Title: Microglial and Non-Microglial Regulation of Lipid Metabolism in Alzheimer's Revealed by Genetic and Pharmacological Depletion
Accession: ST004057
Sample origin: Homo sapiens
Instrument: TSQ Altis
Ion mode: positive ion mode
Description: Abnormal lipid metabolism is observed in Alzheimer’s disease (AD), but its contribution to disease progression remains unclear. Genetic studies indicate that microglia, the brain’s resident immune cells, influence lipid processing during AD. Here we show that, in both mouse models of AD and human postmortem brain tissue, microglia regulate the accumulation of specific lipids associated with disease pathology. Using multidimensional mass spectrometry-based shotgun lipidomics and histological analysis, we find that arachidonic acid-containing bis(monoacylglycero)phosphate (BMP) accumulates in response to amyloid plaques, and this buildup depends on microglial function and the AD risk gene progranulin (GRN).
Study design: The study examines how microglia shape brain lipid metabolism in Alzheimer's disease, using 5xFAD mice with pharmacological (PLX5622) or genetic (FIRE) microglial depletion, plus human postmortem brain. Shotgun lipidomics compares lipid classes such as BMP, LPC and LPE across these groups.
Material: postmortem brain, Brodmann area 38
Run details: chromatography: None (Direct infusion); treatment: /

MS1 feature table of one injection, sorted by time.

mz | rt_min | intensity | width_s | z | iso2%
994.1 | 5.29 | 1.7e5 | 7 | - | -
652.8 | 5.29 | 1.5e5 | 6 | - | -
945.3 | 5.29 | 1.4e5 | 7 | - | -
604.8 | 5.30 | 2.0e5 | 264 | - | -
957.0 | 5.30 | 2.0e5 | 10 | - | -
623.1 | 5.30 | 1.8e5 | 5 | - | -
605.8 | 5.32 | 2.1e5 | 8 | - | -
935.9 | 5.32 | 1.9e5 | 7 | - | -
883.2 | 5.32 | 1.8e5 | 6 | - | -
984.6 | 5.33 | 2.1e5 | 15 | - | -
628.3 | 5.33 | 2.0e5 | 31 | - | -
729.9 | 5.33 | 2.0e5 | 15 | - | -
697.9 | 5.33 | 1.9e5 | 5 | - | -
608.7 | 5.33 | 1.3e5 | 8 | - | -
625.1 | 5.34 | 2.1e5 | 12 | - | -
863.3 | 5.34 | 2.1e5 | 12 | - | -
950.4 | 5.34 | 2.0e5 | 20 | - | -
644.0 | 5.34 | 1.9e5 | 16 | - | -
920.3 | 5.34 | 1.9e5 | 19 | - | -
984.3 | 5.34 | 1.3e5 | 5 | - | -
972.6 | 5.36 | 2.1e5 | 8 | - | -
638.7 | 5.36 | 2.0e5 | 20 | - | -
894.2 | 5.36 | 1.8e5 | 6 | - | -
668.8 | 5.36 | 1.7e5 | 13 | - | -
943.1 | 5.37 | 2.1e5 | 24 | - | -
890.4 | 5.37 | 2.0e5 | 14 | - | -
684.6 | 5.37 | 1.9e5 | 6 | - | -
989.4 | 5.37 | 1.8e5 | 34 | - | -
832.1 | 5.37 | 1.5e5 | 3 | - | -
646.7 | 5.38 | 2.1e5 | 9 | - | -
902.3 | 5.40 | 2.1e5 | 6 | - | -
687.7 | 5.40 | 2.1e5 | 8 | - | -
869.3 | 5.40 | 2.1e5 | 9 | - | -
650.1 | 5.40 | 2.1e5 | 13 | - | -
977.2 | 5.40 | 2.0e5 | 14 | - | -
988.4 | 5.40 | 1.8e5 | 5 | - | -
831.1 | 5.40 | 1.4e5 | 8 | - | -
903.3 | 5.41 | 2.0e5 | 15 | - | -
891.8 | 5.41 | 2.0e5 | 12 | - | -
685.8 | 5.41 | 2.0e5 | 16 | - | -
961.0 | 5.41 | 1.9e5 | 24 | - | -
992.9 | 5.42 | 1.9e5 | 14 | - | -
657.8 | 5.42 | 1.9e5 | 26 | - | -
604.5 | 5.42 | 1.6e5 | 5 | - | -
859.3 | 5.44 | 2.1e5 | 6 | - | -
924.0 | 5.44 | 2.1e5 | 14 | - | -
959.6 | 5.44 | 2.0e5 | 38 | - | -
664.2 | 5.44 | 2.0e5 | 18 | - | -
939.4 | 5.44 | 1.9e5 | 25 | - | -
828.1 | 5.44 | 1.8e5 | 8 | - | -
979.8 | 5.45 | 1.9e5 | 15 | - | -
624.7 | 5.45 | 1.8e5 | 5 | - | -
654.1 | 5.46 | 2.1e5 | 7 | - | -
952.4 | 5.46 | 2.1e5 | 314 | - | -
924.4 | 5.46 | 1.9e5 | 7 | - | -
993.3 | 5.46 | 1.6e5 | 5 | - | -
917.0 | 5.46 | 1.4e5 | 8 | - | -
941.5 | 5.48 | 2.1e5 | 15 | - | -
933.9 | 5.48 | 2.0e5 | 33 | - | -
617.5 | 5.48 | 2.0e5 | 5 | - | -
601.8 | 5.48 | 1.9e5 | 21 | - | -
973.9 | 5.48 | 1.9e5 | 6 | - | -
985.1 | 5.49 | 2.0e5 | 32 | - | -
615.7 | 5.49 | 2.0e5 | 10 | - | -
614.7 | 5.49 | 2.0e5 | 15 | - | -
602.2 | 5.49 | 1.9e5 | 5 | - | -
908.2 | 5.49 | 1.9e5 | 9 | - | -
983.1 | 5.50 | 2.1e5 | 23 | - | -
842.2 | 5.50 | 2.1e5 | 38 | - | -
664.7 | 5.50 | 2.0e5 | 8 | - | -
844.2 | 5.50 | 1.9e5 | 6 | - | -
925.2 | 5.53 | 2.1e5 | 42 | - | -
698.0 | 5.53 | 1.7e5 | 7 | - | -
607.4 | 5.54 | 2.1e5 | 14 | - | -
875.2 | 5.54 | 1.9e5 | 10 | - | -
970.1 | 5.56 | 2.1e5 | 4 | - | -
918.3 | 5.56 | 1.6e5 | 20 | - | -
950.4 | 5.56 | 1.6e5 | 3 | - | -
633.4 | 5.57 | 2.0e5 | 15 | - | -
622.9 | 5.57 | 1.4e5 | 6 | - | -
977.2 | 5.58 | 1.6e5 | 6 | - | -
643.5 | 5.60 | 2.0e5 | 9 | - | -
976.7 | 5.60 | 1.9e5 | 20 | - | -
987.2 | 5.60 | 1.9e5 | 13 | - | -
874.1 | 5.60 | 1.8e5 | 6 | - | -
935.8 | 5.60 | 1.7e5 | 8 | - | -
926.3 | 5.61 | 2.0e5 | 35 | - | -
641.9 | 5.61 | 2.0e5 | 36 | - | -
892.1 | 5.61 | 1.9e5 | 6 | - | -
934.8 | 5.61 | 1.8e5 | 8 | - | -
838.2 | 5.62 | 1.8e5 | 6 | - | -
974.7 | 5.64 | 1.9e5 | 5 | - | -
977.9 | 5.64 | 1.8e5 | 12 | - | -
653.0 | 5.64 | 1.7e5 | 5 | - | -
830.0 | 5.64 | 1.5e5 | 7 | - | -
867.1 | 5.65 | 2.0e5 | 17 | - | -
952.1 | 5.65 | 2.0e5 | 12 | - | -
619.6 | 5.66 | 1.8e5 | 8 | - | -
608.7 | 5.66 | 1.8e5 | 12 | - | -
982.0 | 5.68 | 2.0e5 | 25 | - | -
890.8 | 5.68 | 1.9e5 | 5 | - | -
614.8 | 5.68 | 1.6e5 | 7 | - | -
880.2 | 5.69 | 2.1e5 | 6 | - | -
607.7 | 5.69 | 2.0e5 | 10 | - | -
965.3 | 5.69 | 1.9e5 | 14 | - | -
646.3 | 5.69 | 1.9e5 | 46 | - | -
960.5 | 5.69 | 1.6e5 | 10 | - | -
858.1 | 5.70 | 2.0e5 | 18 | - | -
979.3 | 5.72 | 2.0e5 | 21 | - | -
665.7 | 5.72 | 1.9e5 | 10 | - | -
602.6 | 5.72 | 1.8e5 | 9 | - | -
929.2 | 5.72 | 1.8e5 | 10 | - | -
951.3 | 5.72 | 1.1e5 | 7 | - | -
905.2 | 5.73 | 1.9e5 | 14 | - | -
954.9 | 5.73 | 1.8e5 | 7 | - | -
920.8 | 5.74 | 2.1e5 | 30 | - | -
663.6 | 5.74 | 2.0e5 | 6 | - | -
894.3 | 5.74 | 1.8e5 | 14 | - | -
994.2 | 5.74 | 1.8e5 | 6 | - | -
706.1 | 5.74 | 1.7e5 | 4 | - | -
618.4 | 5.76 | 1.9e5 | 14 | - | -
939.9 | 5.77 | 2.0e5 | 6 | - | -
933.5 | 5.77 | 2.0e5 | 14 | - | -
623.0 | 5.77 | 1.8e5 | 6 | - | -
974.8 | 5.77 | 1.8e5 | 6 | - | -
980.0 | 5.78 | 2.0e5 | 6 | - | -
921.3 | 5.80 | 2.1e5 | 11 | - | -
866.5 | 5.80 | 2.1e5 | 18 | - | -
926.9 | 5.80 | 2.0e5 | 14 | - | -
969.4 | 5.81 | 1.8e5 | 15 | - | -
943.4 | 5.82 | 2.1e5 | 3 | - | -
977.6 | 5.82 | 2.1e5 | 71 | - | -
885.2 | 5.82 | 1.9e5 | 11 | - | -
645.9 | 5.84 | 1.9e5 | 22 | - | -
874.3 | 5.84 | 1.9e5 | 7 | - | -
999.4 | 5.84 | 1.9e5 | 16 | - | -
982.3 | 5.84 | 1.8e5 | 16 | - | -
924.4 | 5.85 | 2.0e5 | 28 | - | -
639.7 | 5.85 | 2.0e5 | 13 | - | -
993.9 | 5.85 | 2.0e5 | 28 | - | -
886.8 | 5.85 | 1.9e5 | 5 | - | -
953.9 | 5.86 | 2.0e5 | 11 | - | -
908.1 | 5.86 | 2.0e5 | 16 | - | -
961.2 | 5.86 | 1.9e5 | 6 | - | -
940.3 | 5.86 | 1.9e5 | 12 | - | -
976.3 | 5.88 | 1.9e5 | 5 | - | -
658.3 | 5.89 | 2.1e5 | 7 | - | -
643.1 | 5.89 | 2.1e5 | 30 | - | -
644.0 | 5.89 | 2.0e5 | 30 | - | -
998.0 | 5.91 | 1.9e5 | 6 | - | -
956.4 | 5.91 | 1.9e5 | 26 | - | -
850.2 | 5.92 | 2.0e5 | 7 | - | -
985.2 | 5.92 | 2.0e5 | 9 | - | -
958.2 | 5.92 | 1.9e5 | 6 | - | -
906.3 | 5.92 | 1.9e5 | 26 | - | -
951.2 | 5.93 | 2.0e5 | 9 | - | -
623.8 | 5.93 | 1.9e5 | 20 | - | -
963.0 | 5.93 | 1.9e5 | 16 | - | -
721.3 | 5.93 | 1.5e5 | 9 | - | -
939.4 | 5.96 | 2.1e5 | 14 | - | -
875.2 | 5.96 | 2.0e5 | 11 | - | -
976.5 | 5.96 | 2.0e5 | 10 | - | -
987.2 | 5.96 | 1.6e5 | 7 | - | -
952.8 | 5.97 | 1.9e5 | 32 | - | -
950.3 | 5.99 | 1.4e5 | 5 | - | -
940.2 | 6.00 | 2.0e5 | 15 | - | -
702.4 | 6.03 | 2.1e5 | 19 | - | -
866.0 | 6.03 | 2.0e5 | 23 | - | -
621.7 | 6.03 | 1.6e5 | 6 | - | -
866.4 | 6.03 | 1.6e5 | 6 | - | -
954.2 | 6.04 | 2.0e5 | 6 | - | -
997.1 | 6.04 | 1.9e5 | 12 | - | -
602.7 | 6.05 | 2.0e5 | 36 | - | -
978.4 | 6.05 | 2.0e5 | 8 | - | -
883.1 | 6.05 | 1.9e5 | 6 | - | -
994.2 | 6.05 | 1.7e5 | 18 | - | -
622.8 | 6.07 | 1.9e5 | 9 | - | -
988.7 | 6.08 | 2.1e5 | 41 | 1 | -
868.7 | 6.08 | 2.1e5 | 18 | - | -
657.9 | 6.08 | 2.0e5 | 34 | - | -
905.0 | 6.08 | 2.0e5 | 20 | - | -
998.3 | 6.08 | 1.7e5 | 12 | - | -
620.4 | 6.09 | 2.1e5 | 42 | - | -
993.4 | 6.09 | 1.9e5 | 35 | - | -
992.7 | 6.11 | 2.1e5 | 43 | - | -
656.9 | 6.11 | 1.9e5 | 6 | - | -
611.8 | 6.11 | 1.8e5 | 5 | - | -
988.1 | 6.12 | 2.1e5 | 13 | - | -
603.9 | 6.12 | 2.0e5 | 12 | - | -
855.3 | 6.12 | 2.0e5 | 7 | - | -
641.2 | 6.13 | 2.1e5 | 30 | - | -
601.7 | 6.15 | 2.1e5 | 3 | - | -
610.5 | 6.15 | 2.0e5 | 42 | - | -
613.1 | 6.15 | 2.0e5 | 10 | - | -
672.0 | 6.15 | 2.0e5 | 8 | - | -
921.2 | 6.16 | 1.6e5 | 14 | - | -
982.5 | 6.19 | 1.9e5 | 12 | - | -
733.2 | 6.20 | 1.8e5 | 10 | - | -
986.7 | 6.23 | 2.1e5 | 41 | - | -
970.6 | 6.23 | 2.1e5 | 32 | - | -
973.4 | 6.23 | 2.1e5 | 32 | - | -
604.8 | 6.23 | 1.9e5 | 3 | - | -
852.3 | 6.24 | 2.0e5 | 8 | - | -
603.1 | 6.24 | 1.8e5 | 6 | - | -
906.3 | 6.24 | 1.3e5 | 3 | - | -
643.6 | 6.25 | 2.1e5 | 20 | - | -
951.2 | 6.25 | 2.1e5 | 10 | - | -
642.7 | 6.25 | 2.0e5 | 12 | - | -
626.3 | 6.27 | 2.0e5 | 6 | - | -
894.7 | 6.27 | 2.0e5 | 7 | - | -
824.1 | 6.27 | 2.0e5 | 14 | - | -
677.3 | 6.28 | 2.1e5 | 18 | - | -
862.2 | 6.28 | 2.0e5 | 22 | - | -
987.2 | 6.28 | 1.8e5 | 7 | - | -
673.8 | 6.29 | 1.8e5 | 7 | - | -
614.2 | 6.29 | 1.4e5 | 11 | - | -
846.3 | 6.31 | 2.1e5 | 6 | - | -
608.5 | 6.31 | 1.8e5 | 18 | - | -
963.3 | 6.32 | 1.5e5 | 4 | - | -
943.2 | 6.33 | 2.1e5 | 26 | - | -
998.4 | 6.33 | 2.1e5 | 8 | - | -
954.1 | 6.35 | 2.0e5 | 23 | - | -
990.9 | 6.35 | 2.0e5 | 31 | - | -
948.4 | 6.35 | 1.7e5 | 10 | - | -
993.0 | 6.39 | 1.9e5 | 10 | - | -
924.3 | 6.39 | 1.6e5 | 5 | - | -
918.2 | 6.40 | 2.0e5 | 8 | 1 | -
945.3 | 6.40 | 1.5e5 | 12 | - | -
856.0 | 6.41 | 2.0e5 | 10 | - | -
992.0 | 6.41 | 1.7e5 | 4 | - | -
875.3 | 6.43 | 2.1e5 | 5 | - | -
604.8 | 6.43 | 1.8e5 | 10 | - | -
667.3 | 6.43 | 1.8e5 | 6 | - | -
659.2 | 6.44 | 2.0e5 | 5 | - | -
889.4 | 6.44 | 1.8e5 | 10 | - | -
957.5 | 6.45 | 2.0e5 | 17 | - | -
610.4 | 6.47 | 2.1e5 | 14 | - | -
922.1 | 6.51 | 1.6e5 | 7 | - | -
989.3 | 6.52 | 2.1e5 | 11 | - | -
997.0 | 6.52 | 2.0e5 | 27 | - | -
930.4 | 6.52 | 2.0e5 | 8 | - | -
658.8 | 6.53 | 2.0e5 | 6 | - | -
974.1 | 6.55 | 2.1e5 | 7 | - | -
960.7 | 6.55 | 2.0e5 | 70 | - | -
920.5 | 6.56 | 2.1e5 | 4 | - | -
965.3 | 6.56 | 2.0e5 | 18 | - | -
966.5 | 6.56 | 2.0e5 | 19 | - | -
867.3 | 6.56 | 2.0e5 | 18 | - | -
837.9 | 6.56 | 1.6e5 | 6 | - | -
984.8 | 6.57 | 2.1e5 | 31 | - | -
962.3 | 6.57 | 1.6e5 | 6 | - | -
618.6 | 6.59 | 1.8e5 | 6 | - | -
981.6 | 6.60 | 2.0e5 | 20 | - | -
621.6 | 6.61 | 2.0e5 | 11 | - | -
964.9 | 6.61 | 2.0e5 | 6 | - | -
658.4 | 6.63 | 2.1e5 | 32 | - | -
879.2 | 6.63 | 2.0e5 | 20 | - | -
974.4 | 6.63 | 1.9e5 | 6 | - | -
889.3 | 6.63 | 1.7e5 | 5 | - | -
871.0 | 6.63 | 1.7e5 | 8 | - | -
619.1 | 6.64 | 2.1e5 | 3 | - | -
924.4 | 6.64 | 2.1e5 | 13 | - | -
636.7 | 6.64 | 1.9e5 | 6 | - | -
601.9 | 6.64 | 1.5e5 | 9 | - | -
893.0 | 6.65 | 2.1e5 | 6 | - | -
934.8 | 6.65 | 2.0e5 | 7 | - | -
649.3 | 6.67 | 2.1e5 | 15 | - | -
886.2 | 6.67 | 1.9e5 | 4 | - | -
969.3 | 6.69 | 2.0e5 | 26 | - | -
904.8 | 6.71 | 2.1e5 | 14 | - | -
857.3 | 6.72 | 2.0e5 | 14 | - | -
919.1 | 6.72 | 1.9e5 | 12 | - | -
823.2 | 6.73 | 2.1e5 | 7 | - | -
991.1 | 6.75 | 2.0e5 | 14 | - | -
671.9 | 6.75 | 1.9e5 | 7 | - | -
641.9 | 6.76 | 2.1e5 | 12 | - | -
940.2 | 6.76 | 2.0e5 | 29 | - | -
902.4 | 6.77 | 2.1e5 | 5 | - | -
980.4 | 6.77 | 1.8e5 | 15 | - | -
977.1 | 6.77 | 1.6e5 | 8 | - | -
677.7 | 6.79 | 2.0e5 | 13 | - | -
668.2 | 6.79 | 2.0e5 | 7 | - | -
986.1 | 6.79 | 1.6e5 | 5 | - | -
941.0 | 6.80 | 2.0e5 | 8 | - | -
862.1 | 6.80 | 1.6e5 | 18 | - | -
932.3 | 6.81 | 2.0e5 | 5 | - | -
717.2 | 6.84 | 2.0e5 | 6 | - | -
685.8 | 6.85 | 2.0e5 | 13 | - | -
885.3 | 6.87 | 1.3e5 | 6 | - | -
